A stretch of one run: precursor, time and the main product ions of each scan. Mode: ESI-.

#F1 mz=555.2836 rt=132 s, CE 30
strong (>30%): 555.286
weak (<5%): 225.008

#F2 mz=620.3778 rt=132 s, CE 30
strong (>30%): 327.233 546.342 555.287
medium (5-30%): 218.105 229.199 283.243
weak (<5%): 59.015 236.112 326.193 501.291

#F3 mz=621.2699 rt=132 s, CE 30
strong (>30%): 577.246
medium (5-30%): 513.250
weak (<5%): 328.237 547.345

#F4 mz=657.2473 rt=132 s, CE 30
strong (>30%): 577.247
weak (<5%): 513.249 621.265

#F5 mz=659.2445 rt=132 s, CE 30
strong (>30%): 577.244 579.252
weak (<5%): 513.253 621.266 657.501

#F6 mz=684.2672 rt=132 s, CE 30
strong (>30%): 577.245
weak (<5%): 61.989 621.263 684.259

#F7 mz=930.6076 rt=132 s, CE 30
strong (>30%): 856.577
medium (5-30%): 327.233 750.534 811.519 930.616
weak (<5%): 283.243 750.554

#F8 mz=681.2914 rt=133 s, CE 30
strong (>30%): 577.253
medium (5-30%): 301.218 377.228 377.243 379.125 577.221
weak (<5%): 78.962

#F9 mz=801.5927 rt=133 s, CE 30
strong (>30%): 727.558 751.531 751.557 783.479
medium (5-30%): 277.207

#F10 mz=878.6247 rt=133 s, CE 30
strong (>30%): 804.595
medium (5-30%): 878.636
weak (<5%): 327.237 790.530

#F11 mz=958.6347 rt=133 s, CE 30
strong (>30%): 275.198 301.217 302.221 379.125 397.132 656.341 674.345 682.354 699.362 700.353
medium (5-30%): 276.203 380.133 655.350 681.353

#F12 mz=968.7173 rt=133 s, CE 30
strong (>30%): 894.677 968.720
medium (5-30%): 409.315
weak (<5%): 365.323 849.587

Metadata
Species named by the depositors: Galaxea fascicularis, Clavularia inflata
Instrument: ABI Sciex 6600 TripleTOF
Preparation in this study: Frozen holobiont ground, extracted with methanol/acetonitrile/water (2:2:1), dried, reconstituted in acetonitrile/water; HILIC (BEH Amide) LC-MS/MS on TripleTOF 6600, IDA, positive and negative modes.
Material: whole coral holobiont
Time: 72 h
Treatment: control (27 °C)
Method: HILIC, negative mode
Run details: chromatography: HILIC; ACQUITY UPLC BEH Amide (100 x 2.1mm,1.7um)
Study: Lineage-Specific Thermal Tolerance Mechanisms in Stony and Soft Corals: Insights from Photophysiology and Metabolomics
